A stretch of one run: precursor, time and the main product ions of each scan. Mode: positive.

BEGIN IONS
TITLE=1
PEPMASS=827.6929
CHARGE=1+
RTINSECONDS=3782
184.0393 999
185.0654 20
647.7603 14
665.7605 34
685.7407 88
686.6716 928
687.6466 14
768.5428 16
809.7151 258
END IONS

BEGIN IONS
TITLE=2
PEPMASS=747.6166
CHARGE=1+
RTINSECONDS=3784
183.9842 999
185.0625 142
437.3680 20
483.3896 12
491.3807 19
496.3222 13
519.5111 18
577.9393 13
605.5580 71
606.5522 763
607.6466 23
687.5087 54
698.5662 14
704.4977 12
712.5337 12
717.6741 12
729.6559 53
730.8224 23
END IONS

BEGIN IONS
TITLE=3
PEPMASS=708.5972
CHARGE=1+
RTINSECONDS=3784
184.0381 169
409.3116 166
410.3372 366
411.3272 456
412.3288 346
413.3246 287
489.4156 128
490.4034 506
491.4326 579
517.4271 72
518.4606 353
519.4495 507
520.4599 194
521.4463 268
663.5314 198
673.5962 395
690.5656 155
691.5818 999
END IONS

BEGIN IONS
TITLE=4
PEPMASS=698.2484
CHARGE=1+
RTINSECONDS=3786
149.0438 649
167.0543 251
207.0303 27
209.0099 34
221.0827 999
225.0411 973
227.0207 74
239.0931 646
281.0490 283
285.0074 34
295.1011 340
299.0595 586
311.2922 63
312.2964 53
313.1106 71
355.0670 103
359.0241 26
369.1197 116
END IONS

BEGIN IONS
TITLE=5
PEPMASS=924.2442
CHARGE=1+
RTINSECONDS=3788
149.0438 14
163.0592 15
223.0626 39
225.0439 13
237.0777 999
238.0782 241
239.0743 195
299.0621 15
311.0962 39
312.0963 18
313.0902 17
355.0675 26
359.0240 15
END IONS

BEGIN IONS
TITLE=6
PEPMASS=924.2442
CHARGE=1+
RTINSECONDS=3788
207.0211 80
208.0517 48
237.0053 999
238.0123 295
238.9480 263
281.0303 53
311.1526 122
312.1254 72
313.1205 48
355.0346 67
357.1068 65
371.0222 72
373.1093 61
429.1794 62
431.1051 67
447.1103 53
607.2512 44
609.1611 48
END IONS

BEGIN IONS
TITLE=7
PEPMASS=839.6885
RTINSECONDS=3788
184.0114 768
185.0123 13
654.5773 66
656.6727 43
697.5693 50
698.6116 999
699.3230 24
779.6719 50
780.5975 443
781.7059 10
792.5391 17
821.7074 207
END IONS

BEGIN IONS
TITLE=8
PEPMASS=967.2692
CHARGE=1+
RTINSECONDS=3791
506.0086 277
588.0826 295
596.7476 324
601.3750 271
619.3995 257
637.0321 281
660.5436 542
686.3746 403
753.6782 320
784.6884 287
786.4087 252
803.7151 335
819.8420 304
890.2854 999
905.8057 351
908.0134 520
948.9877 758
949.8904 713
END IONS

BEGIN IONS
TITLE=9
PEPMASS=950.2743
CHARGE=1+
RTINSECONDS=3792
237.1158 999
311.1012 536
429.1937 576
445.0838 483
459.1640 674
577.3043 883
607.2076 387
667.2458 393
713.2164 370
821.8235 405
872.7585 739
873.4182 698
888.8801 392
899.1494 362
917.7102 406
918.6614 594
931.6414 714
932.8098 645
END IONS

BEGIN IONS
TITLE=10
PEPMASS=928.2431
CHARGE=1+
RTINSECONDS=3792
109.8544 24
163.0593 28
184.0721 79
223.0618 55
224.0623 26
237.0776 999
238.0782 536
239.0742 868
240.0750 292
241.0706 152
311.0975 49
313.0935 55
314.0966 36
383.3378 22
419.8573 26
454.2958 23
685.7192 34
782.3950 26
END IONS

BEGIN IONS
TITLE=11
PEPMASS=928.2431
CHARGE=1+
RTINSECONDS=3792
209.0660 162
236.9892 927
237.9853 959
238.9951 999
240.0208 585
240.9855 255
283.0716 98
312.0902 135
313.0927 254
357.1198 125
373.1857 155
375.1652 114
431.1536 151
433.1897 108
448.1355 101
611.2113 106
909.9248 129
910.7551 132
END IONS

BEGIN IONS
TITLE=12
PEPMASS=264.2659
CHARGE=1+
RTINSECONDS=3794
81.0959 66
95.1257 38
96.0930 68
121.1212 118
123.1482 47
125.0379 113
135.1345 131
165.1133 46
170.2108 64
178.2265 300
182.2021 93
191.1127 88
204.1690 999
205.2072 42
206.2269 60
222.2627 49
229.7532 64
247.2783 245
END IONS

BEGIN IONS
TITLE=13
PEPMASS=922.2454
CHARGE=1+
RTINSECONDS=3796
206.9889 56
223.0139 19
237.0201 999
237.7508 23
266.9687 34
281.0689 37
311.0537 186
340.9919 65
355.0694 98
371.0712 113
385.1404 51
429.0905 121
445.1171 96
459.0995 69
503.0620 31
519.1962 24
533.2573 54
607.1776 57
END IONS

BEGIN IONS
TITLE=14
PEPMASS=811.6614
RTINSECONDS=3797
184.0238 999
185.0741 32
390.2620 20
391.3037 14
627.5935 12
628.6285 36
669.6759 27
670.6532 392
751.5398 133
752.5719 304
753.5728 17
793.6614 205
END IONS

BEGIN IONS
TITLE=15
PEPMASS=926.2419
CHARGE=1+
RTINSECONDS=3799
143.8872 14
163.0595 13
184.0712 27
223.0617 48
224.0624 19
225.0538 23
237.0774 999
238.0781 411
239.0740 448
240.0759 63
241.0729 22
296.2272 16
311.0958 52
312.0987 19
313.0922 36
343.0140 17
357.0653 20
693.6913 17
END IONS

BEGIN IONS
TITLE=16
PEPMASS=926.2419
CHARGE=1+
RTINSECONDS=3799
207.1346 103
237.0745 999
238.0653 425
239.0529 657
240.0115 177
241.1587 78
311.1125 175
312.1219 94
313.1370 146
314.0486 71
341.0494 66
343.0161 74
373.1556 125
389.1730 82
431.1857 94
432.1495 66
447.1786 127
535.2102 69
END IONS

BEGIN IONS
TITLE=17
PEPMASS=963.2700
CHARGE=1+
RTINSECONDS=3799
335.0083 95
378.1827 92
403.4389 275
495.5335 136
549.2960 91
565.4728 114
605.5281 177
641.3506 184
661.6813 202
667.3317 99
707.5293 185
708.8781 92
779.7245 114
835.7074 216
903.5043 142
917.7648 123
927.6715 157
945.8281 999
END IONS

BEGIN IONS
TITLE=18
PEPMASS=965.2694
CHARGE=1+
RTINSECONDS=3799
319.3862 392
397.3660 330
494.3956 206
559.3684 282
635.4747 311
637.4786 644
654.6734 628
669.3755 256
709.5532 248
747.8021 200
781.9207 388
782.7018 751
836.9075 263
875.8073 333
905.7434 950
906.6302 256
947.1259 784
947.8767 999
END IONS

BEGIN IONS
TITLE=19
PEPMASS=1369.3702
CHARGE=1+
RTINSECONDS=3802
280.9267 183
340.9614 263
355.0973 137
429.0030 96
503.1457 140
505.0552 126
769.4017 185
796.5200 117
821.3638 187
823.4413 164
875.3121 104
937.8076 120
1319.1393 135
1326.4604 124
1332.2605 160
1334.0580 118
1335.2083 999
1339.2368 127
END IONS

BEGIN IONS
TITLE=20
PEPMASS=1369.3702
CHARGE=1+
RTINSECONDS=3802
341.0780 180
341.9557 131
355.0002 666
504.0119 181
528.1498 192
575.3675 148
758.5474 194
769.4565 109
795.4474 146
821.5310 319
849.4174 469
875.5853 307
1053.0110 111
1210.8279 185
1246.9017 260
1318.3022 267
1333.3120 615
1334.3409 999
END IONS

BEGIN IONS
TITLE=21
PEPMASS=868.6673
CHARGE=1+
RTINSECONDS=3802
184.0051 999
184.9506 100
186.0056 23
504.4344 11
604.4344 22
611.5613 12
683.5831 233
685.6296 12
727.7760 23
808.6990 14
809.6202 50
850.0527 14
850.8627 30
END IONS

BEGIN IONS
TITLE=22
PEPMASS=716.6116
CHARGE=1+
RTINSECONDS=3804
184.0489 11
287.2483 35
313.2197 16
323.2656 14
341.2147 110
361.2976 28
369.2749 81
387.2246 34
395.4029 215
415.2900 41
575.5071 48
681.5845 156
698.7190 37
699.5724 999
700.5724 29
END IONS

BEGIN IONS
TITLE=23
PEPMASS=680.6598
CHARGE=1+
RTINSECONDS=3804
381.3928 206
383.3232 999
407.3821 420
409.3873 187
411.4171 188
435.4146 228
439.4972 186
463.4499 329
467.4174 218
491.5775 177
493.4993 242
495.5055 667
549.6644 173
575.6295 428
604.6842 181
622.6698 276
662.6240 739
663.6552 244
END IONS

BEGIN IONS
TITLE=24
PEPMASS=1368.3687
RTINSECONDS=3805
355.1017 85
429.1613 234
444.4573 107
503.2378 324
633.7682 121
640.5331 144
757.6584 157
764.0090 111
770.6313 188
848.4708 222
866.6226 138
985.8882 87
1208.0398 109
1294.8053 111
1307.9323 95
1332.9843 999
1333.6144 151
1351.2217 168
END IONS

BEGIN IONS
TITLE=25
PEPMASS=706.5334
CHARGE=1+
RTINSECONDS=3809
184.0122 999
289.2624 47
383.2938 149
407.3416 127
409.3206 278
411.3589 304
433.3376 187
461.4908 63
489.4372 169
491.4051 40
517.4001 74
519.5262 317
521.5566 90
547.5144 52
573.5538 136
601.4958 209
671.6458 157
689.5775 574
END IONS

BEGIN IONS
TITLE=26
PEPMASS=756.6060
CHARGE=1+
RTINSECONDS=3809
183.9611 11
227.0953 10
229.1029 16
257.1503 17
293.1372 45
311.1893 89
383.2395 11
411.2985 999
411.9488 48
437.3165 14
483.4406 10
539.3718 106
567.4191 117
573.4388 17
615.6089 34
697.4669 85
721.5596 13
739.5256 239
END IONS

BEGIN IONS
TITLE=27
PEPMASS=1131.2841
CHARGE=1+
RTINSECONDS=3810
266.9851 373
281.0887 340
324.8725 317
340.9874 708
342.0723 287
355.1402 965
356.1427 604
357.1314 486
371.1069 999
372.0905 384
373.0894 533
429.1444 621
430.1623 358
431.1515 291
445.1714 654
446.1462 514
447.1205 348
505.1750 266
END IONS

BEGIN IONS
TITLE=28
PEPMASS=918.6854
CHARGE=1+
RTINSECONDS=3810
183.9461 112
552.4628 88
586.4003 118
604.4974 111
619.5136 89
632.5128 89
637.3565 94
638.4121 87
733.6465 999
735.5751 176
791.6320 94
800.6132 86
836.7448 302
858.6520 198
859.6093 186
883.6970 139
900.1014 247
900.8965 501
END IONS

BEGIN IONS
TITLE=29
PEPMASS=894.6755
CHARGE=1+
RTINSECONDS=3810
183.9745 999
184.9697 270
186.0449 83
237.0227 48
355.0501 30
527.4496 30
551.4770 38
589.4454 51
606.4812 27
608.5078 38
639.2545 30
687.6672 27
709.6008 404
710.4308 23
834.7330 46
835.7072 67
845.5348 32
876.6854 93
END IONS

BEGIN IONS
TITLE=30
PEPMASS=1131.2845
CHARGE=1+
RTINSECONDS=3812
267.0045 232
281.0205 358
297.1035 165
324.8926 239
341.0712 498
342.0525 269
355.0170 999
356.0618 397
371.0565 947
372.1018 540
429.1015 546
430.0732 379
445.1447 736
446.1523 409
503.2839 232
504.0897 154
519.1389 175
520.1815 234
END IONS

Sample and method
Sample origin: Mus musculus
Strain: C57BL/6J
Material: lung
Method: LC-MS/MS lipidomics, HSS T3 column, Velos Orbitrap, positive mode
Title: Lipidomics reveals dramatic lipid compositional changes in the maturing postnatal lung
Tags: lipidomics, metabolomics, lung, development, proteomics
